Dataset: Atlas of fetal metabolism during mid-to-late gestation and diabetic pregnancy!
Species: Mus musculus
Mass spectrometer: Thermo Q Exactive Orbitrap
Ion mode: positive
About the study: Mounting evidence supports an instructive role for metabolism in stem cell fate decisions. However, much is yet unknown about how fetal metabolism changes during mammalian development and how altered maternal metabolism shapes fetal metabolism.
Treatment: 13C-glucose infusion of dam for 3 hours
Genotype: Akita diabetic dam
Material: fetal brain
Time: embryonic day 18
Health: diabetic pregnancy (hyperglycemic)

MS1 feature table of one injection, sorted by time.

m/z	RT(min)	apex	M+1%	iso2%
363.0450	12.31	2.3e4	-	-
147.1306	12.37	1.6e5	9	-
315.1990	12.37	7.3e4	-	-
315.1866	12.37	5.4e4	-	-
317.2171	12.37	4.0e4	-	-
210.1079	12.37	3.7e4	-	-
423.1812	12.37	1.9e4	-	-
207.0914	12.37	1.6e4	-	-
124.0410	12.37	1.0e4	-	-
490.1636	12.42	1.7e5	21	-
147.1172	12.42	1.3e5	-	-
147.1042	12.42	9.3e4	-	-
147.1371	12.42	8.4e4	-	-
147.1006	12.42	5.8e4	-	-
147.1022	12.42	5.5e4	-	-
512.1458	12.42	5.1e4	-	-
147.1219	12.42	5.1e4	-	-
147.1245	12.42	4.9e4	-	-
204.1337	12.42	3.6e4	-	-
709.7889	12.42	3.2e4	-	-
340.1885	12.42	3.2e4	-	-
710.3622	12.42	2.9e4	-	-
617.8207	12.42	2.1e4	-	-
306.0807	12.42	2.0e4	-	-
225.0893	12.42	1.6e4	-	-
130.1254	12.42	1.6e4	-	-
130.0697	12.42	1.3e4	-	-
157.0856	12.42	9.3e3	-	-
84.0812	12.47	1.3e5	-	-
212.0859	12.47	1.1e5	-	-
212.0107	12.47	1.1e5	10	-
212.1043	12.47	1.0e5	-	-
129.1020	12.47	8.5e4	-	-
322.1422	12.47	6.2e4	-	-
679.2676	12.47	5.9e4	32	-
811.2235	12.47	4.6e4	42	-
621.3169	12.47	4.4e4	-	-
709.9331	12.47	4.1e4	-	-
546.1572	12.47	3.3e4	-	-
385.2430	12.47	2.7e4	-	-
935.3542	12.47	2.7e4	-	-
212.1170	12.47	2.6e4	-	-
212.0778	12.47	2.5e4	-	-
193.1330	12.47	2.5e4	-	-
260.1709	12.47	2.3e4	-	-
215.1020	12.47	2.1e4	-	-
128.0704	12.47	2.1e4	-	-
322.0386	12.47	2.0e4	-	-
833.2088	12.47	2.0e4	-	-
957.3318	12.47	1.9e4	-	-
290.2678	12.47	1.8e4	-	-
74.0236	12.47	1.7e4	-	-
828.2536	12.47	1.7e4	-	-
216.6311	12.47	1.6e4	-	-
344.0356	12.47	1.3e4	-	-
176.0335	12.47	1.3e4	-	-
214.0846	12.47	1.3e4	-	-
439.2092	12.47	1.3e4	-	-
828.0854	12.47	1.1e4	-	-
198.1229	12.47	1.0e4	-	-
392.2862	12.47	9.7e3	-	-
118.0518	12.47	9.2e3	-	-
154.0858	12.47	8.3e3	-	-
183.1012	12.47	8.3e3	-	-
276.0703	12.52	1.7e5	-	-
194.0442	12.52	1.2e5	-	-
286.0547	12.52	1.0e5	-	-
147.0670	12.52	1.0e5	-	-
212.0548	12.52	9.7e4	-	-
986.1936	12.52	8.7e4	41	-
353.1177	12.52	8.4e4	19	-
258.0600	12.52	7.7e4	-	-
621.4424	12.52	5.7e4	-	-
147.0900	12.52	5.4e4	-	-
533.1627	12.52	5.4e4	31	-
367.1335	12.52	4.9e4	-	-
130.0495	12.52	4.8e4	-	-
981.2394	12.52	4.0e4	-	-
326.0888	12.52	3.8e4	-	-
147.1268	12.52	3.7e4	-	-
80.5181	12.52	3.4e4	-	-
643.1437	12.52	3.2e4	-	-
492.1386	12.52	2.9e4	-	-
240.0493	12.52	2.7e4	-	-
129.0171	12.52	2.7e4	-	-
166.0492	12.52	2.1e4	-	-
401.2462	12.52	1.8e4	-	-
348.0708	12.52	1.6e4	-	-
111.0066	12.52	1.4e4	-	-
226.1068	12.52	1.0e4	-	-
492.1808	12.58	1.3e5	17	-
212.1284	12.58	1.0e5	9	-
213.0937	12.58	8.5e4	-	-
681.0995	12.58	7.9e4	-	-
687.1084	12.58	6.4e4	25	-
322.1353	12.58	6.3e4	-	-
73.9024	12.58	4.8e4	-	-
123.5941	12.58	4.7e4	-	-
401.0487	12.58	4.1e4	-	-
147.0976	12.58	3.6e4	-	-
490.1493	12.58	2.5e4	-	-
112.0757	12.58	2.3e4	-	-
709.6455	12.58	2.2e4	-	-
876.2106	12.58	2.1e4	-	-
827.1957	12.58	1.7e4	-	-
262.0495	12.58	1.6e4	-	-
498.1701	12.58	1.5e4	-	-
171.1372	12.58	1.5e4	-	-
186.1232	12.58	1.3e4	-	-
166.0858	12.58	1.3e4	-	-
330.2013	12.58	1.0e4	-	-
171.1719	12.58	9.4e3	-	-
201.1118	12.58	8.8e3	-	-
212.0630	12.63	1.1e5	-	-
212.1775	12.63	1.1e5	-	-
147.0633	12.63	1.0e5	-	-
160.0751	12.63	7.5e4	15	-
257.1792	12.63	6.5e4	-	-
174.1233	12.63	6.5e4	-	-
385.0713	12.63	6.0e4	24	-
147.1356	12.63	4.8e4	-	-
229.1538	12.63	4.5e4	-	-
571.1189	12.63	4.4e4	-	-
212.1354	12.63	3.5e4	-	-
506.1275	12.63	3.2e4	-	-
212.1109	12.63	2.6e4	-	-
342.2011	12.63	2.2e4	-	-
254.1692	12.63	2.1e4	-	-
256.1750	12.63	1.6e4	-	-
468.2418	12.63	1.1e4	-	-
104.0989	12.63	1.0e4	-	-
212.0137	12.69	1.2e5	-	-
212.1253	12.69	1.0e5	9	-
177.1017	12.69	9.1e4	-	-
212.0738	12.69	3.7e4	-	-
247.1774	12.69	3.0e4	-	-
382.1990	12.69	2.4e4	-	-
236.0725	12.69	2.4e4	-	-
246.0771	12.69	1.6e4	-	-
617.9463	12.69	1.4e4	-	-
207.1237	12.69	1.1e4	-	-
104.0593	12.69	1.1e4	-	-
218.1379	12.69	8.3e3	-	-
212.0606	12.74	1.3e5	-	-
366.0393	12.74	1.2e5	14	-
212.1745	12.74	8.9e4	-	-
710.2189	12.74	3.4e4	-	-
407.0532	12.74	2.2e4	-	-
212.1194	12.74	2.0e4	-	-
382.0133	12.74	1.8e4	-	-
169.1331	12.74	1.7e4	-	-
459.0475	12.74	1.3e4	-	-
330.0717	12.74	1.1e4	-	-
217.0813	12.74	9.4e3	-	-
353.2055	12.74	9.3e3	-	-
388.0212	12.80	2.5e4	-	-
423.0304	12.80	1.8e4	-	-
363.0451	12.80	1.4e4	-	-
464.0027	12.80	1.3e4	-	-
262.1426	12.80	9.2e3	-	-
73.0637	12.80	7.1e3	-	-
191.0761	12.86	1.1e5	-	-
175.1019	12.86	4.3e4	-	-
175.1358	12.86	4.3e4	-	-
231.0686	12.86	2.8e4	-	-
70.0648	12.86	2.7e4	-	-
212.0517	12.86	2.5e4	-	-
212.0746	12.86	2.4e4	-	-
266.0777	12.86	1.5e4	-	-
289.0523	12.86	1.2e4	-	-
160.1076	12.86	9.0e3	-	-
271.2257	12.86	7.1e3	-	-
171.0530	12.86	7.0e3	-	-
386.2053	12.91	1.7e5	15	-
175.0588	12.91	1.6e5	-	-
175.0895	12.91	1.4e5	-	-
175.1817	12.91	1.4e5	11	-
175.1248	12.91	1.3e5	-	-
175.1287	12.91	5.4e4	-	-
175.0857	12.91	4.3e4	-	-
175.1310	12.91	3.4e4	-	-
249.0663	12.91	1.1e4	-	-
118.0998	12.91	9.4e3	-	-
195.0645	12.91	9.2e3	-	-
178.9856	12.91	8.7e3	-	-
158.0920	12.96	1.5e5	-	-
130.0972	12.96	2.4e4	-	-
253.0955	12.96	1.9e4	-	-
176.1450	12.96	1.6e4	-	-
180.1013	12.96	1.1e4	-	-
189.1476	12.96	9.5e3	-	-
200.1830	12.96	8.8e3	-	-
370.2320	12.96	8.7e3	-	-
175.1788	13.02	2.0e5	8	-
175.1122	13.02	1.5e5	-	-
123.0402	13.02	1.1e5	12	16
219.0821	13.02	9.7e4	9	-
178.1284	13.02	7.5e4	18	-
175.1498	13.02	6.6e4	-	-
219.1079	13.02	4.7e4	-	-
